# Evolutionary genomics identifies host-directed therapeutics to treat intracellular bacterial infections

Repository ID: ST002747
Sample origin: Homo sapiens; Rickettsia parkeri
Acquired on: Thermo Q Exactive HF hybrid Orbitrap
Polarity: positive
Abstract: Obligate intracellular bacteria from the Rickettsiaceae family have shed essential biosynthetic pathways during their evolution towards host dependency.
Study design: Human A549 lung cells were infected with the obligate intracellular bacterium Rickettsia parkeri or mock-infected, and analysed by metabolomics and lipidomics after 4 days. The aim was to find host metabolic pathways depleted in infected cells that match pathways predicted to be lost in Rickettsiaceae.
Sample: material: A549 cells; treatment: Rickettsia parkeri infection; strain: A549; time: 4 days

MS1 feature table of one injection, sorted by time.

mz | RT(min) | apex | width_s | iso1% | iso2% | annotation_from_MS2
1416.9903 | 9.30 | 4.7e7 | 7 | 86 | 41 |
1443.0059 | 9.39 | 1.8e7 | 7 | 92 | 44 |
866.7234 | 9.40 | 2.0e7 | 8 | 61 | - | TG 52:7, C55H92O6 [M+NH4]+
816.7076 | 9.43 | 1.2e7 | 23 | 60 | - |
892.7387 | 9.46 | 2.5e7 | 12 | 66 | - | TG 54:8, C57H94O6 [M+NH4]+
885.6724 | 9.52 | 1.4e7 | 4 | 63 | 22 |
964.8114 | 9.54 | 1.5e7 | 5 | 79 | 32 |
908.7489 | 9.54 | 1.3e7 | 5 | 69 | 24 |
880.7179 | 9.55 | 3.4e8 | 5 | 66 | 22 |
863.6915 | 9.55 | 3.5e7 | 5 | 66 | 23 |
950.7957 | 9.55 | 1.5e7 | 5 | 75 | 27 |
1392.9910 | 9.56 | 3.3e7 | 7 | 83 | 38 |
842.7232 | 9.59 | 2.1e7 | 10 | 59 | - | TG 50:5, C53H92O6 [M+NH4]+
918.7546 | 9.59 | 2.0e7 | 13 | 66 | - |
1419.0058 | 9.61 | 1.7e8 | 7 | 86 | 39 |
1423.9574 | 9.61 | 1.3e7 | 7 | 92 | - |
766.6919 | 9.62 | 5.3e7 | 7 | 54 | 16 | TG 44:1, C47H88O6 [M+NH4]+
1401.9798 | 9.62 | 1.6e7 | 7 | 87 | 41 |
968.7701 | 9.62 | 1.3e7 | 5 | 73 | - | TG 60:12, C63H98O6 [M+NH4]+
994.7858 | 9.63 | 1.2e7 | 5 | 75 | 36 | TG 62:13, C65H100O6 [M+NH4]+
862.7860 | 9.64 | 1.7e7 | 10 | 62 | - |
876.8012 | 9.68 | 1.3e7 | 11 | - | - |
792.7076 | 9.69 | 1.4e8 | 10 | 55 | 17 |
1445.0213 | 9.69 | 8.2e7 | 7 | 91 | 42 |
888.8018 | 9.70 | 1.6e7 | 11 | 63 | - |
819.7264 | 9.73 | 1.0e8 | 11 | 32 | - |
818.7233 | 9.76 | 1.7e8 | 11 | - | - |
902.8170 | 9.76 | 1.6e7 | 11 | - | - | C57H108NO6+
1471.0369 | 9.77 | 2.7e7 | 7 | 95 | 43 |
1433.0215 | 9.80 | 1.9e7 | 7 | 86 | 44 |
868.7390 | 9.83 | 2.9e7 | 6 | 59 | - | TG 52:6, C55H94O6 [M+NH4]+
894.7548 | 9.89 | 1.0e8 | 9 | 64 | - |
920.7704 | 9.93 | 1.5e8 | 8 | 66 | - |
806.7235 | 9.93 | 1.5e7 | 11 | 54 | - | TG 47:2, C50H92O6 [M+NH4]+
844.7390 | 9.95 | 1.0e8 | 19 | 59 | - | TG 50:4, C53H94O6 [M+NH4]+
1421.0220 | 9.96 | 3.7e7 | 7 | 83 | 42 |
946.7860 | 9.97 | 4.2e7 | 10 | 69 | - |
1447.0375 | 9.99 | 1.4e8 | 8 | 89 | 42 |
1430.0101 | 9.99 | 1.2e7 | 8 | 95 | 42 |
832.7390 | 10.00 | 2.2e7 | 10 | 62 | - | TG 49:3, C52H94O6 [M+NH4]+
870.7547 | 10.02 | 1.1e8 | 10 | 60 | - | TG 52:5, C55H96O6 [M+NH4]+
858.7546 | 10.02 | 1.4e7 | 15 | - | - | TG 51:4, C54H96O6 [M+NH4]+
897.7735 | 10.05 | 4.0e7 | 14 | - | - |
768.7076 | 10.05 | 2.4e7 | 5 | 50 | 17 |
1473.0528 | 10.06 | 3.6e7 | 7 | 90 | 45 |
896.7704 | 10.07 | 6.5e7 | 21 | - | - | TG 54:6, C57H98O6 [M+NH4]+
794.7234 | 10.09 | 1.9e8 | 8 | 56 | 17 |
864.8017 | 10.09 | 2.1e7 | 7 | 62 | 20 |
878.8163 | 10.09 | 1.8e7 | 8 | 65 | 20 |
904.8325 | 10.13 | 3.6e7 | 10 | 68 | 22 |
820.7392 | 10.14 | 4.9e8 | 10 | 57 | 18 | TG 48:2, C51H94O6 [M+NH4]+
890.8174 | 10.14 | 4.6e7 | 9 | 61 | 20 |
825.6944 | 10.14 | 1.3e7 | 10 | 59 | 20 | C51H94NaO6+
972.8016 | 10.16 | 1.1e7 | 13 | 67 | - | TG 60:10, C63H102O6 [M+NH4]+
930.8485 | 10.18 | 3.6e7 | 12 | 68 | - |
846.7549 | 10.19 | 5.5e8 | 11 | 60 | 20 | TG 50:3, C53H96O6 [M+NH4]+
954.7922 | 10.19 | 1.5e7 | 5 | 67 | 24 |
916.8332 | 10.20 | 4.3e7 | 11 | 64 | 24 |
851.7100 | 10.23 | 1.6e7 | 10 | 57 | 19 | C53H96O6 [M+Na]+
956.8641 | 10.25 | 1.9e7 | 16 | - | - |
872.7708 | 10.26 | 2.9e8 | 15 | 61 | - |
942.8492 | 10.26 | 2.1e7 | 15 | 69 | - |
957.8676 | 10.29 | 1.4e7 | 16 | - | - |
1423.0380 | 10.30 | 1.4e7 | 6 | 85 | 43 |
922.7865 | 10.31 | 2.1e8 | 6 | 69 | - |
1449.0534 | 10.31 | 1.7e7 | 7 | 83 | 44 |
1006.8803 | 10.32 | 1.0e7 | 6 | 69 | - |
948.8021 | 10.33 | 1.6e8 | 7 | 69 | - |
992.8651 | 10.33 | 1.1e7 | 6 | - | - |
808.7396 | 10.33 | 1.6e7 | 8 | - | - |
834.7553 | 10.37 | 4.8e7 | 9 | 62 | 18 | TG 49:2, C52H96O6 [M+NH4]+
1475.0697 | 10.37 | 3.9e7 | 7 | 90 | 44 |
974.8175 | 10.37 | 2.0e7 | 11 | 70 | - | TG 60:9, C63H104O6 [M+NH4]+
860.7710 | 10.41 | 5.4e7 | 10 | 62 | - | TG 51:3, C54H98O6 [M+NH4]+
898.7863 | 10.42 | 1.8e8 | 13 | 64 | - | TG 54:5, C57H100O6 [M+NH4]+
968.8647 | 10.42 | 1.1e7 | 12 | - | - |
982.8793 | 10.44 | 1.2e7 | 12 | 70 | - |
854.7612 | 10.45 | 2.1e7 | 6 | 64 | 22 |
887.7891 | 10.46 | 1.6e7 | 12 | - | - |
880.7764 | 10.47 | 6.3e7 | 7 | 60 | 20 |
924.8016 | 10.50 | 9.9e7 | 10 | 67 | - | TG 56:6, C59H102O6 [M+NH4]+
829.7985 | 10.50 | 6.7e7 | 5 | 53 | 17 |
886.7859 | 10.50 | 2.5e7 | 13 | - | - | TG 53:4, C56H100O6 [M+NH4]+
906.7910 | 10.50 | 2.3e7 | 8 | 71 | - |
827.7101 | 10.50 | 1.1e7 | 5 | 56 | 21 |
796.7394 | 10.52 | 4.1e7 | 5 | 53 | 17 | TG 46:0, C49H94O6 [M+NH4]+
892.8330 | 10.52 | 4.4e7 | 7 | 64 | 20 |
822.7550 | 10.54 | 4.3e8 | 6 | 58 | 18 | TG 48:1, C51H96O6 [M+NH4]+
906.8478 | 10.54 | 3.1e7 | 7 | 65 | - |
853.7259 | 10.54 | 1.8e7 | 10 | 51 | 14 | C53H98NaO6+
549.4877 | 10.54 | 1.7e7 | 7 | 38 | - | C35H66O5 [M+H-H2O]+
848.7706 | 10.54 | 9.4e8 | 9 | 61 | 19 | TG 50:2, C53H98O6 [M+NH4]+
920.8553 | 10.57 | 1.9e7 | 9 | - | - |
889.7981 | 10.57 | 1.8e7 | 9 | 65 | 23 |
904.8324 | 10.57 | 1.5e7 | 9 | - | - | C57H110NO6+
934.8707 | 10.57 | 1.5e7 | 9 | - | - |
918.8486 | 10.59 | 9.0e7 | 9 | 69 | - |
932.8636 | 10.59 | 6.3e7 | 10 | 66 | - |
575.5034 | 10.59 | 1.3e7 | 10 | - | - |
976.8323 | 10.59 | 2.8e7 | 17 | 72 | - | TG 60:8, C63H106O6 [M+NH4]+
912.8017 | 10.59 | 1.6e7 | 14 | - | - | TG 55:5, C58H102O6 [M+NH4]+
944.8643 | 10.61 | 7.4e7 | 9 | 69 | 27 |
958.8794 | 10.61 | 5.2e7 | 11 | 70 | 24 |
915.8125 | 10.61 | 1.5e7 | 9 | 69 | - |
874.7862 | 10.62 | 8.9e8 | 10 | 62 | 21 |
930.8478 | 10.62 | 1.2e7 | 10 | 75 | - | C59H112NO6+
879.7417 | 10.63 | 1.6e7 | 15 | 54 | 23 |
970.8801 | 10.67 | 2.4e7 | 14 | 69 | - | C62H116NO6+
900.8017 | 10.69 | 3.5e8 | 14 | 64 | - |
984.8949 | 10.70 | 2.1e7 | 15 | 66 | - |
950.8168 | 10.71 | 5.8e7 | 20 | 66 | - | TG 58:7, C61H104O6 [M+NH4]+
905.7570 | 10.71 | 1.2e7 | 13 | - | - |
862.7863 | 10.75 | 8.8e7 | 8 | 63 | 21 | TG 51:2, C54H100O6 [M+NH4]+
836.7704 | 10.75 | 3.4e7 | 7 | 55 | 20 | TG 49:1, C52H98O6 [M+NH4]+
807.7634 | 10.75 | 1.8e7 | 9 | 31 | - |
906.7952 | 10.75 | 1.6e7 | 6 | 70 | - |
806.7601 | 10.77 | 2.9e7 | 9 | - | - | C51H96O5 [M+NH4]+
888.8017 | 10.78 | 7.1e7 | 9 | 63 | 23 | TG 53:3, C56H102O6 [M+NH4]+
832.7757 | 10.78 | 2.7e7 | 10 | 60 | - |
996.8954 | 10.80 | 1.1e7 | 12 | 75 | - |
926.8172 | 10.81 | 2.0e8 | 11 | 68 | - | TG 56:5, C59H104O6 [M+NH4]+
1010.9105 | 10.81 | 1.2e7 | 11 | 76 | 28 |
952.8320 | 10.83 | 8.8e7 | 10 | 69 | 26 | C61H110NO6+
908.8069 | 10.86 | 1.4e8 | 6 | 63 | 24 |
882.7917 | 10.86 | 9.6e7 | 6 | 65 | - |
934.8220 | 10.86 | 3.0e7 | 6 | 67 | 29 |
978.8459 | 10.88 | 4.3e7 | 7 | 69 | - |
914.8164 | 10.88 | 3.2e7 | 10 | 58 | - | TG 55:4, C58H104O6 [M+NH4]+
1004.8629 | 10.91 | 1.6e7 | 11 | 68 | - | C65H114NO6+
940.8327 | 10.91 | 1.5e7 | 7 | 61 | - | TG 57:5, C60H106O6 [M+NH4]+
824.7708 | 10.92 | 2.4e7 | 6 | - | - |
920.8645 | 10.93 | 5.0e7 | 6 | 62 | 22 |
934.8788 | 10.93 | 3.4e7 | 7 | 70 | 26 |
946.8799 | 10.93 | 8.2e7 | 8 | 68 | 24 | C60H116NO6+
960.8948 | 10.93 | 5.8e7 | 9 | 68 | - |
850.7863 | 10.94 | 5.1e8 | 6 | 59 | 19 |
879.8118 | 10.94 | 5.6e7 | 7 | - | - |
577.5189 | 10.94 | 2.0e7 | 7 | 39 | - | C37H69O4+
932.8635 | 10.94 | 1.6e7 | 9 | 63 | - | C59H114NO6+
825.7738 | 10.94 | 1.4e7 | 6 | 35 | - |
603.5345 | 10.94 | 1.2e7 | 8 | - | - | C39H72O5 [M+H-H2O]+
876.8020 | 10.97 | 1.1e9 | 7 | 63 | 21 | TG 52:2, C55H102O6 [M+NH4]+
917.8285 | 10.97 | 2.1e7 | 7 | 67 | - |
962.9022 | 10.97 | 1.4e7 | 8 | 24 | - |
902.8174 | 10.98 | 7.5e8 | 9 | 66 | 23 | TG 54:3, C57H104O6 [M+NH4]+
881.7568 | 10.98 | 1.8e7 | 10 | - | - | C55H102NaO6+
972.8954 | 10.99 | 5.2e7 | 9 | 68 | 26 |
943.8447 | 10.99 | 1.2e7 | 8 | - | - |
986.9109 | 11.01 | 3.4e7 | 10 | 75 | - |
884.8063 | 11.01 | 3.0e7 | 6 | 56 | - |
369.3516 | 11.01 | 2.7e7 | 4 | 32 | 6 | C27H45+
907.7728 | 11.01 | 2.1e7 | 7 | 47 | 12 |
882.7558 | 11.01 | 1.0e7 | 7 | - | - |
858.7913 | 11.03 | 1.3e7 | 19 | 56 | - |
930.8400 | 11.04 | 5.4e7 | 11 | 28 | - |
998.9110 | 11.04 | 1.4e7 | 10 | 67 | - |
1012.9261 | 11.04 | 1.2e7 | 10 | - | - |
928.8329 | 11.09 | 2.1e8 | 11 | 68 | - | TG 56:4, C59H106O6 [M+NH4]+
808.7756 | 11.11 | 6.7e7 | 8 | 57 | 17 | C51H98O5 [M+NH4]+
535.5087 | 11.12 | 1.0e7 | 8 | 38 | - |
954.8485 | 11.13 | 1.2e8 | 9 | 67 | 27 | TG 58:5, C61H108O6 [M+NH4]+
864.8012 | 11.13 | 2.7e7 | 9 | 62 | 19 |
834.7913 | 11.14 | 1.2e8 | 8 | 60 | 20 | C53H104NO5+
890.8171 | 11.14 | 6.4e7 | 8 | 61 | 20 |
860.8070 | 11.14 | 6.2e7 | 9 | 66 | 23 | C55H102O5 [M+NH4]+
563.5401 | 11.14 | 1.3e7 | 8 | 39 | - |
918.8858 | 11.14 | 1.2e7 | 8 | 63 | 21 |
904.8702 | 11.14 | 1.1e7 | 8 | 69 | 23 |
916.8327 | 11.17 | 4.9e7 | 8 | 63 | 23 | TG 55:3, C58H106O6 [M+NH4]+
980.8636 | 11.19 | 5.9e7 | 8 | 71 | 27 | C63H114NO6+
942.8475 | 11.19 | 1.6e7 | 11 | 69 | - | TG 57:4, C60H108O6 [M+NH4]+
1006.8782 | 11.21 | 2.4e7 | 10 | 70 | - | C65H116NO6+
910.8235 | 11.25 | 4.3e7 | 8 | 68 | - |
936.8389 | 11.26 | 4.0e7 | 6 | 70 | - |
912.8365 | 11.29 | 2.6e7 | 13 | 61 | - |
886.8222 | 11.30 | 3.0e7 | 11 | 61 | - |
878.8176 | 11.32 | 2.8e8 | 6 | 63 | 21 | TG 52:1, C55H104O6 [M+NH4]+
962.9095 | 11.32 | 2.1e7 | 7 | 67 | 27 |
909.7882 | 11.32 | 1.4e7 | 9 | - | - | C57H106O6 [M+Na]+
904.8331 | 11.32 | 5.1e8 | 7 | 64 | 22 | TG 54:2, C57H106O6 [M+NH4]+
974.9112 | 11.32 | 3.8e7 | 7 | 70 | 25 |
988.9262 | 11.32 | 3.7e7 | 7 | 70 | 26 |
948.8953 | 11.32 | 2.6e7 | 6 | 66 | 24 |
1000.9268 | 11.35 | 2.0e7 | 8 | 72 | 31 |
930.8486 | 11.36 | 3.1e8 | 8 | 64 | 25 |
1014.9421 | 11.38 | 2.0e7 | 9 | 79 | - | C65H124NO6+
956.8643 | 11.40 | 1.1e8 | 10 | 72 | 27 | TG 58:4, C61H110O6 [M+NH4]+
938.8538 | 11.40 | 1.6e7 | 11 | 69 | - |
982.8797 | 11.45 | 5.4e7 | 10 | 70 | 27 | TG 60:5, C63H112O6 [M+NH4]+
1032.8956 | 11.46 | 1.1e7 | 7 | 82 | - |
862.8227 | 11.47 | 1.4e8 | 7 | 62 | 21 | C55H104O5 [M+NH4]+
920.9008 | 11.47 | 1.6e7 | 7 | 67 | 23 |
906.8854 | 11.47 | 1.5e7 | 7 | 64 | 25 |
537.5238 | 11.47 | 1.4e7 | 5 | 42 | 11 |
946.9168 | 11.47 | 1.4e7 | 8 | 65 | 23 |
932.9015 | 11.47 | 1.2e7 | 8 | 75 | 26 |
836.8071 | 11.48 | 1.5e8 | 6 | 59 | 19 |
563.5400 | 11.48 | 2.7e7 | 6 | 40 | - |
810.7914 | 11.49 | 3.4e7 | 6 | 61 | 18 |
888.8383 | 11.49 | 3.4e7 | 12 | 64 | 27 |
1008.8950 | 11.49 | 3.1e7 | 8 | 75 | 29 | C65H118NO6+
918.8469 | 11.49 | 2.0e7 | 7 | 64 | 20 |
944.8636 | 11.51 | 2.0e7 | 7 | 66 | 22 | C60H114NO6+
914.8539 | 11.63 | 2.4e7 | 8 | 66 | 28 |
958.8800 | 11.69 | 2.1e8 | 7 | 68 | 25 | TG 58:3, C61H112O6 [M+NH4]+
932.8645 | 11.69 | 1.9e8 | 7 | 66 | 24 | TG 56:2, C59H110O6 [M+NH4]+
984.8954 | 11.69 | 9.1e7 | 8 | 74 | 31 | TG 60:4, C63H114O6 [M+NH4]+
906.8490 | 11.69 | 7.6e7 | 5 | 62 | 18 | TG 54:1, C57H108O6 [M+NH4]+
1016.9575 | 11.69 | 1.8e7 | 8 | 69 | 24 |
1042.9737 | 11.69 | 1.7e7 | 9 | 82 | 29 | C67H128NO6+
1028.9582 | 11.69 | 1.5e7 | 9 | 79 | - |
1002.9425 | 11.69 | 1.4e7 | 8 | 76 | - |
963.8354 | 11.69 | 1.1e7 | 9 | 58 | 23 |
1010.9107 | 11.80 | 2.5e7 | 13 | - | - | TG 62:5, C65H116O6 [M+NH4]+
1011.9141 | 11.82 | 1.8e7 | 13 | - | - |
864.8383 | 11.83 | 6.9e7 | 5 | 61 | 20 |
838.8225 | 11.83 | 2.1e7 | 5 | 59 | 18 |
972.8950 | 11.83 | 2.1e7 | 6 | 65 | - | TG 59:3, C62H114O6 [M+NH4]+
946.8788 | 11.83 | 1.6e7 | 7 | 68 | 20 |
948.9321 | 11.84 | 1.0e7 | 5 | 66 | 25 |
890.8539 | 11.84 | 4.7e7 | 6 | 64 | 22 |
1036.9259 | 11.84 | 1.5e7 | 10 | - | - | C67H122NO6+
916.8694 | 11.85 | 2.1e7 | 8 | 67 | 25 |
942.8850 | 11.91 | 1.2e7 | 7 | 64 | - |
986.9112 | 11.94 | 3.5e8 | 4 | 71 | 27 | TG 60:3, C63H116O6 [M+NH4]+
960.8958 | 11.94 | 2.8e8 | 4 | 66 | 24 | TG 58:2, C61H114O6 [M+NH4]+
1071.0049 | 11.94 | 2.8e7 | 5 | 73 | 29 |
1056.9895 | 11.94 | 2.5e7 | 5 | 77 | - |
1044.9887 | 11.94 | 2.5e7 | 5 | 75 | 28 |
1030.9735 | 11.94 | 2.4e7 | 5 | 70 | 29 |
1012.9266 | 11.95 | 1.1e8 | 5 | 73 | 29 | TG 62:4, C65H118O6 [M+NH4]+
934.8801 | 11.96 | 6.5e7 | 4 | 63 | 23 | TG 56:1, C59H112O6 [M+NH4]+
1038.9420 | 12.00 | 2.8e7 | 7 | 74 | - |
1064.9565 | 12.01 | 1.5e7 | 5 | 71 | - | C69H126NO6+
1000.9266 | 12.02 | 3.2e7 | 4 | 78 | - | TG 61:3, C64H118O6 [M+NH4]+
918.8853 | 12.02 | 4.3e7 | 4 | 64 | 25 | C59H112O5 [M+NH4]+
974.9111 | 12.02 | 3.6e7 | 4 | 73 | 24 | TG 59:2, C62H116O6 [M+NH4]+
892.8697 | 12.02 | 3.5e7 | 3 | 60 | 20 | C57H114NO5+
944.9010 | 12.02 | 2.2e7 | 4 | 67 | 24 | C61H118NO5+
948.8948 | 12.03 | 1.5e7 | 4 | 66 | 21 |
1020.9337 | 12.05 | 3.1e7 | 3 | 73 | - |
1014.9425 | 12.07 | 2.7e8 | 3 | 71 | 28 | TG 62:3, C65H120O6 [M+NH4]+
1099.0362 | 12.07 | 2.3e7 | 4 | 78 | 30 |
1085.0207 | 12.07 | 2.1e7 | 4 | 79 | - |
994.9205 | 12.07 | 1.4e7 | 4 | 75 | 56 |
988.9272 | 12.08 | 3.0e8 | 4 | 72 | 26 | TG 60:2, C63H118O6 [M+NH4]+
1073.0207 | 12.08 | 2.8e7 | 4 | 76 | 31 |
1059.0052 | 12.08 | 2.6e7 | 4 | 75 | 34 |
1040.9577 | 12.08 | 4.7e7 | 4 | 75 | - |
962.9117 | 12.09 | 1.2e8 | 3 | 68 | 24 | TG 58:1, C61H116O6 [M+NH4]+
1047.0042 | 12.09 | 1.1e7 | 4 | 69 | 23 |
1066.9728 | 12.10 | 1.7e7 | 4 | 72 | - |
972.9325 | 12.12 | 2.1e7 | 4 | 70 | - |
1028.9573 | 12.12 | 1.8e7 | 4 | 76 | - |
946.9170 | 12.13 | 4.0e7 | 4 | 69 | 25 |
1002.9421 | 12.13 | 2.8e7 | 4 | 74 | 28 |
920.9012 | 12.13 | 2.0e7 | 3 | 64 | 22 | C59H114O5 [M+NH4]+
976.9264 | 12.13 | 1.4e7 | 3 | 74 | 29 |
1048.9634 | 12.15 | 1.8e7 | 4 | 81 | - | C69H126NO5+
1042.9732 | 12.16 | 8.0e7 | 3 | 79 | 30 |
1022.9488 | 12.16 | 2.8e7 | 3 | 83 | - |
1068.9883 | 12.16 | 2.2e7 | 4 | 76 | - |
1016.9580 | 12.16 | 1.8e8 | 3 | 72 | 27 | TG 62:2, C65H122O6 [M+NH4]+
1101.0518 | 12.16 | 1.8e7 | 3 | 80 | 30 |
1087.0362 | 12.16 | 1.7e7 | 3 | 78 | 34 |
990.9425 | 12.17 | 1.1e8 | 3 | 72 | 28 | TG 60:1, C63H120O6 [M+NH4]+
1075.0356 | 12.17 | 1.2e7 | 3 | 77 | 24 |
1061.0199 | 12.17 | 1.1e7 | 3 | 68 | 24 |
974.9481 | 12.19 | 4.5e7 | 3 | 70 | 26 |
1000.9630 | 12.19 | 1.3e7 | 4 | 73 | - |
948.9325 | 12.20 | 2.7e7 | 3 | 72 | 22 |
1097.0181 | 12.22 | 1.1e7 | 3 | 82 | - |
1071.0040 | 12.22 | 2.7e7 | 3 | 77 | 32 |
1044.9878 | 12.23 | 2.8e7 | 3 | 76 | 30 |
1018.9726 | 12.23 | 1.6e7 | 2 | 71 | 29 |
1002.9794 | 12.26 | 1.5e7 | 3 | 67 | 27 |
976.9638 | 12.27 | 1.9e7 | 2 | 69 | 25 |
1099.0348 | 12.27 | 1.4e7 | 3 | 82 | 34 |
